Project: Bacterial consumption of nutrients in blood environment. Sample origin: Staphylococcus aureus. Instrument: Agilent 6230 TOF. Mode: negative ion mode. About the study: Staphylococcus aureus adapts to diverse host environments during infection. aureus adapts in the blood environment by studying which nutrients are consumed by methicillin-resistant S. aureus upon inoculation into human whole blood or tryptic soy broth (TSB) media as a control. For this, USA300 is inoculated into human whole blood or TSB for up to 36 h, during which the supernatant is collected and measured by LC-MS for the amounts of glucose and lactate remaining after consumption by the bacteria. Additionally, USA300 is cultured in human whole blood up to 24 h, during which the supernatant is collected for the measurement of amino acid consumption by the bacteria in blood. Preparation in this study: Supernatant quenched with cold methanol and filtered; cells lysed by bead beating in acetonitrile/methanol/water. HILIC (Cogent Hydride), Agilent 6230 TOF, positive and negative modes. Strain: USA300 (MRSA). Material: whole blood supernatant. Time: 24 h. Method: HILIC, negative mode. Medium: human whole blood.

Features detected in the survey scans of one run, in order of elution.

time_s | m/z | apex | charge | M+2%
1274 | 490.881 | 1.1e4 | - | -
1274 | 336.917 | 6.7e3 | - | -
1274 | 200.938 | 5.8e3 | - | -
1275 | 209.950 | 1.9e4 | - | -
1275 | 1021.612 | 1.2e4 | - | -
1275 | 352.916 | 1.0e4 | - | -
1275 | 528.841 | 6.4e3 | - | -
1275 | 460.868 | 6.4e3 | - | -
1276 | 237.951 | 6.2e3 | - | -
1277 | 582.850 | 7.8e3 | - | -
1278 | 268.971 | 6.9e3 | - | -
1279 | 440.873 | 8.8e3 | - | -
1279 | 335.925 | 8.0e3 | - | -
1279 | 436.878 | 7.8e3 | - | -
1280 | 532.835 | 7.5e3 | - | -
1280 | 544.830 | 7.0e3 | - | -
1281 | 534.865 | 8.4e3 | - | -
1282 | 289.937 | 1.0e4 | - | -
1282 | 234.919 | 9.7e3 | - | -
1283 | 500.851 | 6.6e3 | - | -
1284 | 532.841 | 6.9e3 | - | -
1284 | 222.953 | 6.2e3 | - | -
1284 | 498.838 | 6.1e3 | - | -
1285 | 252.928 | 7.4e3 | - | -
1285 | 322.923 | 7.3e3 | - | -
1285 | 338.903 | 6.0e3 | - | -
1286 | 312.906 | 9.4e3 | - | -
1286 | 582.844 | 9.0e3 | - | -
1286 | 466.871 | 8.4e3 | - | -
1286 | 217.018 | 6.9e3 | - | -
1286 | 268.901 | 6.8e3 | - | -
1286 | 344.911 | 6.3e3 | - | -
1286 | 344.986 | 6.0e3 | - | -
1287 | 1038.011 | 8.8e3 | - | -
1287 | 284.948 | 7.9e3 | - | -
1287 | 422.860 | 6.9e3 | - | -
1287 | 375.911 | 6.3e3 | - | -
1288 | 111.871 | 1.2e4 | - | -
1288 | 1021.629 | 1.2e4 | - | -
1289 | 534.860 | 7.4e3 | - | -
1290 | 396.913 | 1.1e4 | - | -
1290 | 460.862 | 7.9e3 | - | -
1292 | 155.005 | 2.6e4 | - | -
1293 | 362.886 | 1.9e4 | - | -
1293 | 456.889 | 7.9e3 | - | -
1293 | 268.968 | 6.0e3 | - | -
1294 | 335.929 | 9.1e3 | - | -
1294 | 532.833 | 6.9e3 | - | -
1295 | 444.885 | 9.2e3 | - | -
1295 | 398.907 | 7.2e3 | - | -
1295 | 436.875 | 7.1e3 | - | -
1296 | 111.866 | 1.2e4 | - | -
1296 | 454.863 | 8.9e3 | - | -
1296 | 306.926 | 8.1e3 | - | -
1296 | 590.806 | 6.3e3 | - | -
1296 | 528.842 | 5.9e3 | - | -
1297 | 195.938 | 9.4e3 | - | -
1297 | 534.854 | 6.7e3 | - | -
1298 | 268.971 | 7.4e3 | - | -
1298 | 482.850 | 6.1e3 | - | -
1299 | 656.881 | 8.0e3 | - | -
1299 | 1038.020 | 7.8e3 | - | -
1300 | 212.953 | 1.4e4 | - | -
1300 | 456.885 | 9.5e3 | - | -
1300 | 211.952 | 9.1e3 | - | -
1300 | 422.856 | 8.5e3 | - | -
1300 | 315.925 | 6.3e3 | - | -
1302 | 352.919 | 9.1e3 | - | -
1302 | 452.859 | 7.8e3 | - | -
1302 | 484.866 | 6.6e3 | - | -
1303 | 90.133 | 1.4e4 | - | -
1303 | 374.909 | 9.1e3 | - | -
1303 | 456.880 | 7.9e3 | - | -
1304 | 198.966 | 7.4e3 | - | -
1305 | 582.848 | 8.2e3 | - | -
1306 | 522.827 | 9.4e3 | - | -
1306 | 234.917 | 9.3e3 | - | -
1306 | 338.898 | 7.1e3 | - | -
1306 | 336.919 | 6.6e3 | - | -
1306 | 590.802 | 6.3e3 | - | -
1307 | 290.933 | 1.2e4 | - | -
1307 | 318.934 | 1.1e4 | - | -
1307 | 352.915 | 9.4e3 | - | -
1307 | 258.922 | 8.9e3 | - | -
1307 | 358.907 | 7.2e3 | - | -
1308 | 532.838 | 8.0e3 | - | -
1308 | 498.841 | 7.0e3 | - | -
1309 | 212.958 | 1.5e4 | - | -
1309 | 360.890 | 8.2e3 | - | -
1309 | 236.947 | 7.5e3 | - | -
1309 | 446.877 | 7.4e3 | - | -
1309 | 252.932 | 7.4e3 | - | -
1310 | 209.933 | 2.1e4 | - | -
1310 | 284.942 | 8.2e3 | - | -
1310 | 444.880 | 8.1e3 | - | -
1310 | 422.862 | 6.7e3 | - | -
1311 | 534.862 | 7.8e3 | - | -
1312 | 250.960 | 9.8e3 | - | -
1312 | 443.897 | 6.1e3 | - | -
1313 | 217.018 | 6.6e3 | - | -
1313 | 514.835 | 5.9e3 | - | -
1314 | 252.929 | 7.7e3 | - | -
1314 | 190.933 | 6.0e3 | - | -
1315 | 454.865 | 8.4e3 | - | -
1317 | 276.924 | 8.4e3 | - | -
1319 | 212.955 | 1.4e4 | - | -
1319 | 454.861 | 8.2e3 | - | -
1319 | 198.965 | 7.5e3 | - | -
1319 | 524.827 | 7.4e3 | - | -
1320 | 268.973 | 6.8e3 | - | -
1322 | 1021.639 | 1.2e4 | - | -
1322 | 422.855 | 8.0e3 | - | -
1322 | 444.880 | 6.7e3 | - | -
1322 | 500.853 | 6.6e3 | - | -
1324 | 90.137 | 1.5e4 | - | -
1324 | 234.919 | 8.3e3 | - | -
1324 | 532.837 | 7.5e3 | - | -
1324 | 338.899 | 6.9e3 | - | -
1326 | 209.968 | 1.9e4 | - | -
1327 | 289.941 | 9.6e3 | - | -
1327 | 424.891 | 6.8e3 | - | -
1327 | 628.833 | 5.9e3 | - | -
1328 | 360.891 | 7.6e3 | - | -
1328 | 498.839 | 6.7e3 | - | -
1329 | 236.949 | 7.7e3 | - | -
1329 | 446.874 | 7.5e3 | - | -
1330 | 294.900 | 1.0e4 | - | -
1330 | 195.936 | 9.1e3 | - | -
1330 | 534.860 | 7.3e3 | - | -
1330 | 217.019 | 6.5e3 | - | -
1331 | 444.886 | 8.6e3 | - | -
1331 | 284.945 | 8.2e3 | - | -
1331 | 534.867 | 8.0e3 | - | -
1331 | 460.863 | 7.3e3 | - | -
1331 | 236.944 | 7.1e3 | - | -
1331 | 544.840 | 6.7e3 | - | -
1333 | 111.872 | 1.1e4 | - | -
1333 | 538.819 | 6.2e3 | - | -
1334 | 196.942 | 1.4e4 | - | -
1334 | 195.938 | 9.8e3 | - | -
1334 | 486.866 | 8.8e3 | - | -
1334 | 582.849 | 8.6e3 | - | -
1334 | 294.945 | 7.3e3 | - | -
1335 | 252.930 | 7.8e3 | - | -
1336 | 284.944 | 8.5e3 | - | -
1336 | 413.909 | 6.4e3 | - | -
1337 | 268.972 | 6.2e3 | - | -
1338 | 1021.594 | 1.2e4 | - | -
1338 | 490.880 | 1.2e4 | - | -
1338 | 360.888 | 8.3e3 | - | -
1338 | 484.872 | 8.0e3 | - | -
1339 | 1035.797 | 7.3e3 | - | -
1340 | 552.854 | 6.7e3 | - | -
1340 | 544.832 | 6.5e3 | - | -
1341 | 454.860 | 7.6e3 | - | -
1341 | 434.870 | 6.1e3 | - | -
1344 | 506.869 | 1.0e4 | - | -
1344 | 354.923 | 9.5e3 | - | -
1344 | 175.965 | 7.3e3 | - | -
1345 | 462.851 | 7.6e3 | - | -
1345 | 159.060 | 5.9e3 | - | -
1346 | 514.849 | 6.0e3 | - | -
1347 | 396.914 | 1.0e4 | - | -
1347 | 440.879 | 9.9e3 | - | -
1347 | 456.886 | 9.7e3 | - | -
1347 | 299.934 | 6.9e3 | - | -
1348 | 486.869 | 8.4e3 | - | -
1348 | 440.872 | 7.8e3 | - | -
1348 | 217.018 | 7.7e3 | - | -
1348 | 454.858 | 7.2e3 | - | -
1348 | 460.868 | 7.1e3 | - | -
1348 | 544.837 | 6.3e3 | - | -
1349 | 1038.010 | 8.1e3 | - | -
1349 | 582.842 | 7.3e3 | - | -
1349 | 422.855 | 7.1e3 | - | -
1349 | 656.874 | 6.6e3 | - | -
1349 | 420.859 | 6.2e3 | - | -
1349 | 536.843 | 6.0e3 | - | -
1350 | 466.872 | 7.5e3 | - | -
1350 | 252.932 | 7.4e3 | - | -
1350 | 344.990 | 5.8e3 | - | -
1351 | 211.958 | 1.2e4 | - | -
1351 | 335.929 | 9.3e3 | - | -
1351 | 236.948 | 7.2e3 | - | -
1351 | 336.921 | 7.1e3 | - | -
1351 | 468.867 | 6.5e3 | - | -
1352 | 628.833 | 6.2e3 | - | -
1353 | 318.933 | 1.0e4 | - | -
1353 | 644.836 | 5.8e3 | - | -
1354 | 444.880 | 7.5e3 | - | -
1354 | 358.912 | 7.5e3 | - | -
1355 | 1021.638 | 1.2e4 | - | -
1355 | 294.901 | 9.8e3 | - | -
1356 | 424.890 | 8.1e3 | - | -
1357 | 534.852 | 7.0e3 | - | -
1357 | 422.856 | 6.3e3 | - | -
1358 | 524.828 | 6.2e3 | - | -
1359 | 514.841 | 6.1e3 | - | -
1360 | 128.975 | 1.5e4 | - | -
1360 | 460.861 | 6.7e3 | - | -
1360 | 528.838 | 6.3e3 | - | -
1360 | 358.904 | 6.1e3 | - | -
1361 | 582.851 | 8.7e3 | - | -
1361 | 354.919 | 8.3e3 | - | -
1361 | 422.862 | 7.5e3 | - | -
1362 | 290.932 | 1.0e4 | - | -
1362 | 258.922 | 8.9e3 | - | -
1362 | 448.864 | 6.1e3 | - | -
1363 | 335.931 | 8.9e3 | - | -
1363 | 482.850 | 6.8e3 | - | -
1363 | 628.837 | 6.2e3 | - | -
1363 | 344.914 | 6.0e3 | - | -
1364 | 196.940 | 1.3e4 | - | -
1364 | 268.972 | 7.2e3 | - | -
1364 | 548.838 | 6.3e3 | - | -
1365 | 352.915 | 9.3e3 | - | -
1366 | 532.832 | 7.5e3 | - | -
1367 | 444.887 | 9.2e3 | - | -
1367 | 252.930 | 6.7e3 | - | -
1367 | 231.955 | 6.1e3 | - | -
1368 | 276.924 | 8.7e3 | - | -
1368 | 544.836 | 6.8e3 | - | -
1368 | 476.851 | 5.8e3 | - | -
1369 | 111.870 | 1.2e4 | - | -
1369 | 336.922 | 7.1e3 | - | -
1369 | 524.821 | 6.8e3 | - | -
1369 | 420.855 | 6.5e3 | - | -
1370 | 454.868 | 9.1e3 | - | -
1371 | 500.849 | 6.6e3 | - | -
1371 | 552.846 | 6.3e3 | - | -
1372 | 90.135 | 1.4e4 | - | -
1372 | 582.842 | 7.5e3 | - | -
1374 | 240.933 | 1.1e4 | - | -
1374 | 522.830 | 9.7e3 | - | -
1374 | 534.860 | 7.9e3 | - | -
1374 | 338.904 | 6.5e3 | - | -
1375 | 222.949 | 5.9e3 | - | -
1376 | 446.878 | 7.6e3 | - | -
1376 | 482.857 | 6.0e3 | - | -
1377 | 175.967 | 7.4e3 | - | -
1378 | 414.889 | 9.0e3 | - | -
1378 | 195.935 | 8.2e3 | - | -
1378 | 236.949 | 8.2e3 | - | -
1378 | 460.869 | 6.6e3 | - | -
1379 | 211.955 | 1.1e4 | - | -
1379 | 116.954 | 7.4e3 | - | -
1379 | 514.846 | 5.8e3 | - | -
1381 | 212.957 | 1.6e4 | - | -
1381 | 454.861 | 9.1e3 | - | -
1381 | 505.881 | 7.9e3 | - | -
1381 | 258.919 | 7.7e3 | - | -
1381 | 468.867 | 7.0e3 | - | -
1384 | 454.868 | 7.9e3 | - | -
1384 | 336.922 | 7.2e3 | - | -
1384 | 311.908 | 6.5e3 | - | -
1385 | 250.962 | 8.3e3 | - | -
1385 | 484.877 | 7.5e3 | - | -
1385 | 466.868 | 7.0e3 | - | -
1385 | 532.838 | 6.9e3 | - | -
1386 | 352.918 | 9.8e3 | - | -
1386 | 1037.999 | 9.2e3 | - | -
1387 | 346.908 | 1.5e4 | - | -
1387 | 289.940 | 1.0e4 | - | -
1387 | 276.925 | 8.1e3 | - | -
1387 | 582.850 | 7.5e3 | - | -
1388 | 460.863 | 8.1e3 | - | -
1388 | 206.960 | 7.7e3 | - | -
1388 | 360.894 | 7.6e3 | - | -
1388 | 446.871 | 7.6e3 | - | -
1389 | 294.899 | 1.1e4 | - | -
1389 | 252.929 | 8.1e3 | - | -
1390 | 211.956 | 1.1e4 | - | -
1390 | 289.937 | 8.9e3 | - | -
1390 | 294.945 | 7.9e3 | - | -
1390 | 464.849 | 6.1e3 | - | -
1391 | 290.932 | 9.7e3 | - | -
1391 | 315.926 | 5.9e3 | - | -
1392 | 196.943 | 1.3e4 | - | -
1392 | 338.899 | 7.2e3 | - | -
1393 | 284.942 | 9.8e3 | - | -
1393 | 456.886 | 9.2e3 | - | -
1393 | 222.954 | 6.6e3 | - | -
1393 | 516.835 | 5.9e3 | - | -
1394 | 258.922 | 8.8e3 | - | -
1394 | 157.007 | 7.8e3 | - | -
1394 | 113.614 | 6.6e3 | - | -
1394 | 498.836 | 6.1e3 | - | -
1395 | 500.854 | 8.1e3 | - | -
1395 | 1038.014 | 7.7e3 | - | -
1395 | 336.921 | 7.2e3 | - | -
1395 | 268.970 | 5.8e3 | - | -
1396 | 318.934 | 1.0e4 | - | -
1396 | 656.881 | 7.3e3 | - | -
1396 | 528.838 | 6.5e3 | - | -
1396 | 452.853 | 6.5e3 | - | -
1397 | 446.876 | 6.9e3 | - | -
1398 | 466.873 | 8.0e3 | - | -
1398 | 299.934 | 6.0e3 | - | -
1399 | 473.892 | 7.4e3 | - | -
1399 | 544.835 | 6.5e3 | - | -
1400 | 552.850 | 6.0e3 | - | -
1401 | 294.901 | 9.9e3 | - | -
1401 | 534.854 | 7.5e3 | - | -
1403 | 236.947 | 7.7e3 | - | -
1403 | 424.887 | 7.6e3 | - | -
1405 | 522.830 | 9.1e3 | - | -
1405 | 482.841 | 6.4e3 | - | -
1405 | 468.862 | 6.3e3 | - | -
1406 | 454.865 | 9.4e3 | - | -
1407 | 1021.633 | 1.2e4 | - | -
1407 | 360.888 | 7.8e3 | - | -
1407 | 358.904 | 6.8e3 | - | -
1407 | 460.867 | 6.7e3 | - | -
1407 | 448.860 | 6.0e3 | - | -
1408 | 212.957 | 1.6e4 | - | -
1408 | 290.930 | 1.0e4 | - | -
1408 | 289.937 | 9.3e3 | - | -
1408 | 444.886 | 8.7e3 | - | -
1408 | 436.878 | 8.2e3 | - | -
1408 | 420.861 | 6.0e3 | - | -
1408 | 63.985 | 5.9e3 | - | -
1409 | 352.914 | 9.5e3 | - | -
1409 | 548.840 | 6.2e3 | - | -
1409 | 268.900 | 6.0e3 | - | -
1410 | 524.823 | 6.5e3 | - | -
1410 | 644.828 | 5.9e3 | - | -
1411 | 464.845 | 6.8e3 | - | -
1412 | 233.924 | 5.9e3 | - | -
1414 | 335.929 | 9.3e3 | - | -
1414 | 250.959 | 8.1e3 | - | -
1414 | 452.855 | 7.9e3 | - | -
1414 | 252.925 | 6.5e3 | - | -
1415 | 195.940 | 9.7e3 | - | -
1415 | 360.894 | 6.9e3 | - | -
1417 | 534.859 | 7.7e3 | - | -
1417 | 336.925 | 6.7e3 | - | -
1417 | 344.912 | 6.3e3 | - | -
1417 | 175.964 | 6.0e3 | - | -
1419 | 212.953 | 1.3e4 | - | -
1421 | 90.136 | 1.4e4 | - | -
1421 | 360.888 | 8.1e3 | - | -
1421 | 466.869 | 7.0e3 | - | -
1422 | 1038.009 | 8.7e3 | - | -
1423 | 90.131 | 1.4e4 | - | -
1424 | 111.870 | 1.2e4 | - | -
1425 | 234.919 | 1.0e4 | - | -
1425 | 444.882 | 8.3e3 | - | -
1426 | 656.882 | 7.3e3 | - | -
1427 | 258.923 | 8.3e3 | - | -
1427 | 306.925 | 8.1e3 | - | -
1427 | 500.846 | 6.7e3 | - | -
1428 | 284.946 | 7.4e3 | - | -
1430 | 276.928 | 7.5e3 | - | -
1430 | 446.878 | 6.5e3 | - | -
1435 | 195.938 | 9.6e3 | - | -
1435 | 344.916 | 6.5e3 | - | -
